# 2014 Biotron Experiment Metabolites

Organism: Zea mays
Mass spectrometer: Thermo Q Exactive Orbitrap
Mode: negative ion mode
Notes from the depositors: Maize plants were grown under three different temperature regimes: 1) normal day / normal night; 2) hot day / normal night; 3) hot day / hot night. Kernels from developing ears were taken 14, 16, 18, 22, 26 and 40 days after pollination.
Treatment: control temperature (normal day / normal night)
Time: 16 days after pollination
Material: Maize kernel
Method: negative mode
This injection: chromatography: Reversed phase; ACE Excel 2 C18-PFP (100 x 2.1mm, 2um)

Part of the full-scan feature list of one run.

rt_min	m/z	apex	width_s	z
12.15	75.008	8.3e4	3	-
12.15	113.017	5.2e4	5	-
12.16	142.982	5.1e4	2	-
12.18	379.209	3.8e4	14	-
12.18	279.160	3.8e4	5	-
12.19	593.272	1.5e5	4	1
12.20	112.972	7.6e4	2	-
12.21	177.092	8.3e4	5	-
12.21	429.150	1.9e5	5	1
12.21	236.105	1.0e5	5	1
12.22	221.154	8.5e4	5	-
12.22	497.139	4.7e4	5	1
12.22	112.955	4.5e4	5	-
12.23	395.243	4.3e4	5	-
12.23	273.207	4.1e4	6	-
12.23	220.146	3.9e4	5	-
12.25	360.275	2.4e5	6	1
12.26	96.960	1.7e5	5	-
12.27	285.207	1.3e5	7	1
12.27	251.132	9.8e4	5	1
12.28	377.157	1.0e5	5	-
12.29	309.171	4.6e5	5	-
12.29	444.972	3.1e5	10	1
12.31	380.976	8.0e4	11	-
12.31	520.909	5.9e4	194	-
12.31	533.349	1.7e5	4	1
12.31	207.139	7.3e4	7	-
12.32	96.960	2.0e5	7	-
12.32	75.008	8.2e4	21	-
12.32	112.953	5.4e4	4	-
12.34	142.982	6.3e4	15	-
12.35	113.017	5.5e4	3	-
12.38	317.951	5.6e4	217	-
12.39	313.239	2.8e5	16	1
12.39	287.223	1.6e5	5	-
12.39	381.226	6.2e4	8	1
12.40	721.365	7.6e4	4	1
12.43	731.265	9.1e4	4	1
12.43	663.275	3.7e5	4	1
12.43	343.212	7.9e4	5	1
12.43	799.250	4.5e4	4	1
12.45	368.976	1.0e5	9	1
12.45	435.297	9.2e4	5	1
12.45	397.011	1.1e5	6	1
12.46	412.966	2.2e5	10	1
12.46	475.028	1.9e5	8	1
12.48	90.994	4.8e4	18	-
12.49	185.118	5.1e4	9	-
12.50	285.207	1.6e5	5	1
12.50	431.183	4.1e4	4	1
12.50	325.202	4.0e4	26	1
12.51	277.181	3.9e4	5	-
12.52	91.013	5.1e4	16	-
12.53	287.223	1.6e5	5	1
12.53	281.062	7.7e4	5	-
12.53	112.973	8.4e4	5	-
12.54	474.262	6.1e4	4	1
12.56	142.982	6.1e4	9	-
12.57	75.008	8.2e4	8	-
12.57	358.260	4.3e4	6	-
12.57	721.365	1.9e5	4	1
12.57	505.256	1.3e5	5	1
12.57	789.353	4.0e4	4	1
12.58	415.270	3.9e4	4	1
12.60	663.275	3.8e5	5	1
12.60	142.982	6.2e4	2	-
12.60	799.250	4.5e4	4	1
12.60	731.265	1.3e5	4	1
12.60	377.158	6.8e4	6	1
12.60	271.192	6.5e4	6	1
12.61	309.171	4.6e5	5	1
12.63	327.218	1.1e5	13	1
12.63	112.954	4.7e4	6	-
12.63	201.149	3.9e4	12	-
12.63	113.018	5.0e4	6	-
12.64	420.249	1.0e5	5	1
12.64	249.149	5.1e4	6	1
12.65	142.982	5.7e4	4	-
12.65	112.953	5.4e4	5	-
12.67	112.972	6.9e4	1	-
12.68	96.960	1.7e5	18	-
12.68	112.954	5.2e4	4	-
12.68	679.405	4.5e4	4	1
12.69	191.108	3.5e5	6	1
12.69	101.024	1.2e5	57	-
12.69	474.262	2.4e5	4	1
12.70	285.207	1.5e5	9	1
12.70	542.250	7.5e4	4	1
12.70	295.158	4.4e4	4	-
12.70	505.256	1.3e5	5	1
12.71	520.267	1.5e5	4	1
12.71	415.317	4.1e4	6	-
12.72	307.116	1.4e5	5	1
12.72	571.287	5.7e4	4	1
12.73	144.923	6.3e4	183	-
12.73	96.960	1.6e5	2	-
12.73	112.972	7.6e4	2	-
12.74	112.953	5.8e4	5	-
12.74	90.994	4.3e4	11	-
12.76	96.969	4.9e5	3	-
12.76	129.019	4.6e4	56	-
12.77	140.986	1.3e5	72	-
12.77	215.165	6.3e4	5	-
12.79	311.186	3.6e5	5	1
12.79	142.982	6.8e4	13	-
12.79	91.013	5.0e4	14	-
12.79	365.140	4.1e4	10	-
12.80	96.960	1.5e5	6	-
12.80	323.106	5.1e4	5	-
12.80	401.123	3.2e5	6	1
12.81	469.110	1.1e5	5	1
12.82	87.008	2.5e5	6	-
12.82	90.994	4.8e4	12	-
12.83	723.382	3.4e5	4	1
12.83	791.368	7.5e4	4	1
12.83	450.262	4.4e4	6	-
12.84	101.024	1.2e5	8	-
12.84	562.315	5.0e5	5	1
12.84	265.136	6.6e4	6	-
12.85	630.302	1.1e5	4	1
12.86	96.969	5.1e5	8	-
12.86	113.989	4.1e5	531	-
12.86	698.289	4.0e4	3	1
12.86	271.192	4.4e4	6	1
12.87	520.267	2.2e5	4	1
12.87	429.150	1.8e5	5	1
12.87	287.223	1.3e5	5	1
12.87	449.173	1.0e5	5	1
12.87	112.972	8.5e4	13	-
12.87	459.202	3.8e5	4	1
12.87	96.960	1.5e5	13	-
12.87	497.138	4.4e4	6	1
12.87	542.250	4.3e4	5	-
12.88	140.986	1.1e5	3	-
12.89	383.241	3.2e5	5	1
12.89	451.229	7.7e4	5	1
12.89	337.119	6.7e4	26	1
12.90	285.207	1.3e5	7	1
12.91	571.287	2.9e5	4	-
12.91	379.209	5.3e4	9	-
12.91	639.275	5.1e4	3	-
12.92	311.223	2.7e5	18	1
12.92	87.008	2.4e5	17	-
12.92	430.973	7.6e4	9	-
12.93	572.292	7.0e4	4	-
12.93	417.285	3.8e4	4	-
12.94	494.969	3.5e5	11	1
12.94	358.260	8.0e4	6	-
12.94	597.305	4.7e4	5	1
12.95	75.008	8.1e4	35	-
12.97	140.986	1.3e5	8	-
12.98	297.153	3.2e5	22	1
12.98	281.062	2.6e5	6	1
12.99	214.051	5.8e4	5	-
12.99	111.020	1.9e5	219	-
12.99	680.242	4.8e4	3	1
13.00	544.265	3.5e5	4	1
13.00	612.253	1.2e5	4	1
13.01	538.314	1.0e5	8	1
13.01	142.982	8.1e4	8	-
13.02	249.149	7.3e4	5	-
13.02	859.358	4.2e4	4	1
13.02	791.368	1.5e5	4	1
13.02	249.113	4.2e4	4	-
13.03	277.144	1.2e5	9	-
13.05	101.024	1.4e5	25	-
13.05	417.286	1.0e5	4	1
13.06	140.986	1.3e5	2	-
13.06	643.248	6.3e4	5	-
13.07	383.241	2.9e5	5	1
13.07	263.165	8.3e4	5	1
13.07	451.229	7.9e4	5	1
13.09	295.155	1.5e5	5	1
13.09	112.972	7.8e4	24	-
13.09	90.994	4.1e4	7	-
13.09	96.969	4.9e5	115	-
13.10	321.174	7.6e4	6	1
13.10	597.305	5.0e4	5	1
13.14	112.954	5.1e4	2	-
13.15	612.253	4.0e5	5	1
13.15	534.237	8.6e4	4	1
13.15	142.982	8.5e4	20	-
13.15	953.565	8.4e4	3	1
13.15	279.164	6.2e4	6	-
13.16	680.242	1.4e5	4	1
13.16	559.311	1.1e5	3	1
13.16	431.221	7.9e4	11	1
13.16	748.229	5.6e4	4	1
13.16	975.547	4.1e4	3	1
13.17	505.151	6.5e4	34	-
13.17	113.017	5.0e4	16	-
13.18	575.261	2.3e5	6	1
13.21	314.241	4.1e4	5	-
13.22	445.149	4.4e4	5	1
13.23	377.161	2.1e5	5	1
13.24	87.008	2.3e5	16	-
13.24	140.986	1.5e5	16	-
13.24	294.178	8.3e4	6	-
13.26	361.164	8.8e4	6	-
13.28	92.007	2.2e5	37	-
